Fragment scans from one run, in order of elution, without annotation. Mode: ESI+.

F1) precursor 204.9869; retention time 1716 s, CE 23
48.9421:9 88.9783:13 202.0893:14 204.9870:100

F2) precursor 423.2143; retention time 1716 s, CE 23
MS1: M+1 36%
73.1020:11 166.8545:11 174.8358:10 202.0894:22 231.0567:12 423.2130:100

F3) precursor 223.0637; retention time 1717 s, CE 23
50.0427:19 61.9253:18 70.0365:18 147.1883:26 187.8987:17 223.0630:100

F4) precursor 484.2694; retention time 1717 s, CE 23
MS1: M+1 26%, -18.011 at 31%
52.9527:31 78.9080:36 88.9782:64 97.9612:37 101.9796:36 103.0766:45 168.7887:36 172.0900:35 228.9627:69 228.9747:48 255.2177:38 386.2291:49 420.2132:41 476.8772:49 484.2750:100

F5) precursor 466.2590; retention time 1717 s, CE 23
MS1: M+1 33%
64.8857:47 71.8946:48 88.9782:46 95.8675:55 120.8576:51 202.0894:100 228.9655:59 261.2211:51

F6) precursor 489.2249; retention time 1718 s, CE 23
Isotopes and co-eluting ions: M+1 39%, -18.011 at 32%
57.0836:7 88.9787:7 106.8526:8 133.1470:7 138.1082:6 138.9710:7 171.0401:7 189.7717:6 228.9582:7 228.9710:8 289.8788:6 331.7520:6 393.1527:6 440.8338:7 489.2253:100

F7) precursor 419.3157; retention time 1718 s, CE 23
88.3815:49 96.5699:69 97.1767:61 115.6408:56 132.3808:55 202.0893:100 207.5406:50 228.9666:66 286.4788:64 383.0788:56

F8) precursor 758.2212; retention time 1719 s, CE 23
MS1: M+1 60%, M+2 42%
149.0457:11 162.0271:5 167.0554:7 202.0892:7 203.2202:6 221.0847:18 221.8338:5 225.0426:12 228.9602:7 228.9727:5 239.0949:16 281.0510:37 295.1032:8 299.0618:100 338.2585:5 341.0170:8 355.0700:43 359.0288:39 415.0363:37 429.0887:65 503.1074:64 758.2273:8

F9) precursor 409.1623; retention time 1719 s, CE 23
158.8218:35 202.9772:32 300.3402:32 409.1623:100

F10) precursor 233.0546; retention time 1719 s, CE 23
88.9781:9 120.9833:10 132.9716:9 202.0893:19 233.0544:100

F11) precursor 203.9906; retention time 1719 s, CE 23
68.9640:11 113.0540:13 148.0773:11 152.9363:13 203.9905:100

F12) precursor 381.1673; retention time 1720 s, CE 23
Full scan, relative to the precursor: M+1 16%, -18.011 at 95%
60.1937:5 60.3938:6 168.1678:5 190.5634:5 205.8391:5 381.1666:100

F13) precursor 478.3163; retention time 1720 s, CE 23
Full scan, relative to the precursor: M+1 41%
62.9538:60 102.1091:71 179.1795:62 202.0892:100 409.9861:65

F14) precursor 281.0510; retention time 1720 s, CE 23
158.2035:43 202.0893:83 228.9640:66 281.0501:100

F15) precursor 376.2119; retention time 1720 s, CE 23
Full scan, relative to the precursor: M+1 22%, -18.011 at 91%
56.9001:17 68.9079:16 88.9784:17 165.1702:17 169.1251:16 202.0773:100 228.9641:27 281.8456:17 293.1336:16 301.0401:15 313.2290:17 376.2091:18

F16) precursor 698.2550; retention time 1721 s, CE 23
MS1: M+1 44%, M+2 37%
202.0778:100 221.0849:16 228.9708:25 233.8083:16 432.4073:15

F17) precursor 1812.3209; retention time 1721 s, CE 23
198.3025:19 200.3869:22 202.0777:100 228.9673:39 231.1549:20 413.0428:20 414.2537:20 602.0177:21 908.7052:25 1364.6453:24 1668.7897:24

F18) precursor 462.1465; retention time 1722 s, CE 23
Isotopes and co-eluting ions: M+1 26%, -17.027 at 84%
198.2258:15 202.0779:100 203.0819:19 228.9614:20 231.8286:19

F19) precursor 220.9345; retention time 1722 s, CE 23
67.8899:19 90.9768:86 91.9039:18 130.0029:24 137.1300:19 202.0778:100 204.1563:18

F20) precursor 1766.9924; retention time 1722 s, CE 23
178.3480:17 195.6915:16 202.0779:100 206.6199:18 212.4078:18 273.2791:16 741.6819:16 850.2725:20 906.8108:18 1004.5515:21

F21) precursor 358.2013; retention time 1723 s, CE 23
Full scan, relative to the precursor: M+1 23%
50.0725:58 57.0536:57 64.9585:54 148.1403:51 153.9909:54 184.1945:63 228.9678:100 271.3323:57

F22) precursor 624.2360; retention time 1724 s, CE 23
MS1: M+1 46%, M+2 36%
104.0886:52 111.0476:57 114.9982:55 183.9436:48 212.7655:53 228.9696:100 279.8383:59

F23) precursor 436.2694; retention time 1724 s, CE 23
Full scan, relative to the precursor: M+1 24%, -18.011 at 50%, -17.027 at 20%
53.7765:63 62.3080:62 64.6878:61 66.4149:62 66.4467:63 81.1461:59 82.4068:64 91.3136:78 96.5090:68 228.9646:100 337.3736:64 400.5897:66 402.6537:66

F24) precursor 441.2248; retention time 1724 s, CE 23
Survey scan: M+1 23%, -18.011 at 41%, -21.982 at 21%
59.0285:3 228.9710:8 441.2243:100

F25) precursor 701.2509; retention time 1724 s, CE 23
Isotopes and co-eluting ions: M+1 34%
88.9782:93 107.0789:74 111.0913:89 228.9623:100 257.8499:85 300.2800:88 350.3830:82 495.9344:78 633.9620:90

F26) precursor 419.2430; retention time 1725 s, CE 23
59.9937:86 70.9944:91 77.9487:97 128.9585:100 145.9971:85 212.2147:87 277.9962:90 312.1020:99 319.3598:94

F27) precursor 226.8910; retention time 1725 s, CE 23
60.0234:84 83.1176:80 99.0850:100 153.1318:79 180.8735:78

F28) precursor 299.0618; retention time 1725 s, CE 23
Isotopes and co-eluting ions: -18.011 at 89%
153.0278:71 249.9709:68 255.7868:63 282.9948:88 299.0616:100

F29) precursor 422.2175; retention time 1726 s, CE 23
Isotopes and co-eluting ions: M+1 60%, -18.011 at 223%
131.9575:90 180.0975:100 216.0722:98 240.9213:97 380.8326:100

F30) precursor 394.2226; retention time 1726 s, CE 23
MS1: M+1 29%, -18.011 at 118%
67.0471:44 88.9781:70 132.9617:46 161.2015:52 173.9147:52 193.8285:51 202.0893:100 228.9662:93 231.7903:55 317.9502:50 333.3546:58

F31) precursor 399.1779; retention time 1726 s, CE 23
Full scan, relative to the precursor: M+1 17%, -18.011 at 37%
102.0022:2 130.1696:2 180.9174:2 228.9608:3 233.2747:2 399.1775:100

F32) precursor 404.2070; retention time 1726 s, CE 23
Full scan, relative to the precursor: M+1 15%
205.8123:39 212.8539:45 228.9682:100 399.9116:44

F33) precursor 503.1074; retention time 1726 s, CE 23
80.9885:31 83.9106:30 149.0452:56 202.0892:57 228.9609:70 228.9732:54 281.0509:84 299.0620:100 391.8047:31 415.0369:88 417.0003:33

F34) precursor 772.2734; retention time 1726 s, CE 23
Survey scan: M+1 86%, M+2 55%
80.9478:85 88.9782:79 128.0498:49 202.0892:100 348.0723:52 372.2142:46 436.8707:50

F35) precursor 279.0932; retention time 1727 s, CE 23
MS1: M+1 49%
55.9100:6 136.8213:6 191.7774:6 202.0894:10 279.0931:100

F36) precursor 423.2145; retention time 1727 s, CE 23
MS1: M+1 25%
50.9020:8 64.9972:8 82.1135:8 230.8601:7 264.0056:7 296.0060:9 423.2136:100

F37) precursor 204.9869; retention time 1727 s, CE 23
74.9445:9 77.8870:9 88.9783:18 101.0377:9 115.0058:8 203.0854:46 204.9870:100

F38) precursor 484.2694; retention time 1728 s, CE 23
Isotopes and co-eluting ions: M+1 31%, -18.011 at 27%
60.9799:43 92.0543:46 131.9102:43 142.1252:46 168.9874:61 202.0659:98 202.0892:100 246.8658:45 268.0923:48 285.8852:43 309.2194:48 310.8458:44 390.1429:45 444.6527:45 484.2745:61

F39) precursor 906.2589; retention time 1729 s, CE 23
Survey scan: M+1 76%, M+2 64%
202.0892:42 228.9613:100 228.9763:40 355.0695:23 374.1788:20 430.0888:23 450.4051:18 859.8651:23

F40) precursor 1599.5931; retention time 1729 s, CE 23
202.0892:100 214.5189:56 400.6994:58 464.8307:49 820.1222:54

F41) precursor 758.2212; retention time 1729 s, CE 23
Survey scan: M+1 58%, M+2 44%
80.9480:8 101.9137:5 149.0451:10 152.8842:7 167.0554:6 202.0893:10 221.0847:16 225.0430:9 228.9668:11 239.0952:21 281.0509:39 295.1030:8 299.0616:100 341.0172:15 355.0696:52 359.0282:38 373.2001:5 415.0357:44 429.0885:65 503.1067:56 612.0616:5 626.7082:5

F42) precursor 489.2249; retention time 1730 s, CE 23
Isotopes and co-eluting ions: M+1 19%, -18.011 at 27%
110.0035:6 194.1643:6 202.0893:10 213.7485:7 228.9653:11 275.0125:6 489.2250:100

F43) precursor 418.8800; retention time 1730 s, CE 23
55.9505:95 143.9720:93 158.9530:100 207.0680:88 214.1847:84 393.0973:97

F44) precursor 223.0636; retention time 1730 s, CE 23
108.9695:17 152.0212:21 223.0634:100

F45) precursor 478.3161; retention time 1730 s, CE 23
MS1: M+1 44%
77.9309:14 167.8964:13 212.0056:14 212.1317:14 228.9683:100

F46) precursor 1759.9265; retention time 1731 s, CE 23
228.9682:100 270.5091:63 812.8649:58 1069.5522:66 1093.0642:65

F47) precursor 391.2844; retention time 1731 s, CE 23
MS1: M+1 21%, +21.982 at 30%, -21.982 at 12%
155.9022:89 369.7607:100

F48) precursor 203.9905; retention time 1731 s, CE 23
167.7970:17 203.9907:100

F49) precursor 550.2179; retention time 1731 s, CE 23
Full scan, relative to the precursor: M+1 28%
67.0683:64 67.9729:69 85.9750:63 228.9645:100 284.6985:75 383.1423:69

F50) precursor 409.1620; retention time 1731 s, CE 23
54.0354:20 61.0890:20 202.0892:35 311.8224:21 347.1229:27 409.1631:100

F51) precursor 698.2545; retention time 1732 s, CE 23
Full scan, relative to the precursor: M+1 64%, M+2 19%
81.9232:40 88.9784:58 149.1443:44 228.9673:100 295.1054:60 307.7472:58 450.4109:44 522.3942:48 624.3257:55

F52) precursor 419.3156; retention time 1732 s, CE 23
57.9742:46 202.0894:100 312.8393:46 316.6572:42

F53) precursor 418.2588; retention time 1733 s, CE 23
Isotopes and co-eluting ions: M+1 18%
93.9409:50 107.9949:59 122.1461:56 163.8530:53 202.0894:100 209.8630:49 228.9673:78

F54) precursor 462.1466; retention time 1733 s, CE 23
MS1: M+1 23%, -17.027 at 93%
51.0150:36 67.9275:30 154.0062:35 228.9612:100 233.8799:37 251.8755:35

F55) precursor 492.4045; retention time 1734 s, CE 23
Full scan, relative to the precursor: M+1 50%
58.8952:84 59.9974:85 88.9783:95 89.1254:80 145.0397:97 177.8864:81 228.9615:100 268.2636:89 356.8870:77 433.3499:82

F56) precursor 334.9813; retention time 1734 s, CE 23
68.9228:15 83.9323:17 100.0452:16 202.0895:30 217.0690:16 228.9661:100 289.8111:17 326.2864:15

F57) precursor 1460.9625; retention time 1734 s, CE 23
188.2073:80 323.3228:82 379.4581:77 651.3987:88 805.4882:100 1049.0869:80 1258.3333:88

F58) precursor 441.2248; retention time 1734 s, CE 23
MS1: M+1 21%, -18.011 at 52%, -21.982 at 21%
59.0743:4 88.0514:4 95.9732:3 140.0127:4 208.8026:4 211.7812:3 228.9671:6 277.9215:3 280.9648:3 441.2245:100

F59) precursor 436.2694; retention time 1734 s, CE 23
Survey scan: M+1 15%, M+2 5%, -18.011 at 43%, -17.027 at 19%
56.6136:40 61.0472:37 66.6595:34 68.5575:52 70.8074:46 109.6376:38 117.4986:40 135.4472:37 158.4893:38 220.0580:34 228.9674:100

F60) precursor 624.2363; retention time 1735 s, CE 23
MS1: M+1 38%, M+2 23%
85.9244:47 202.0893:100 227.1281:51 228.9614:61 239.0130:45 291.9555:49 310.1065:45

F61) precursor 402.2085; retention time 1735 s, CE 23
122.0265:99 136.8221:90 166.0187:100 189.8908:86 341.3347:87

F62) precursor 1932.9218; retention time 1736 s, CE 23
199.0092:21 202.0781:100 203.0824:31 208.3846:18 216.6406:19 386.2545:20 443.0292:18 456.9849:23 581.3245:20 596.3343:18 876.3340:22 1024.4640:19 1224.0524:17 1333.7532:18 1807.0575:25

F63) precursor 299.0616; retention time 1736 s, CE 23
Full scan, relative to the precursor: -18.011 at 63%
156.1402:12 202.0780:76 228.9660:100 295.6873:19 299.0624:14

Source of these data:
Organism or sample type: Homo sapiens
MS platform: Thermo Orbitrap Exploris 240
Preparation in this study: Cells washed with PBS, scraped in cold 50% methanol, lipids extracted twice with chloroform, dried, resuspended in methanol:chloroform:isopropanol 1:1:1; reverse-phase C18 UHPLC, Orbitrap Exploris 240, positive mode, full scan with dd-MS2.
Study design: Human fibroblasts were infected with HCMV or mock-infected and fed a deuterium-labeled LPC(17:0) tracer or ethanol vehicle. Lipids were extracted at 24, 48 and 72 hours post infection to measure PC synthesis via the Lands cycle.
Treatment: mock infection
Time: 24 hours post infection
Material: cultured fibroblast cells
Strain: HFF-hTERT fibroblasts
Study: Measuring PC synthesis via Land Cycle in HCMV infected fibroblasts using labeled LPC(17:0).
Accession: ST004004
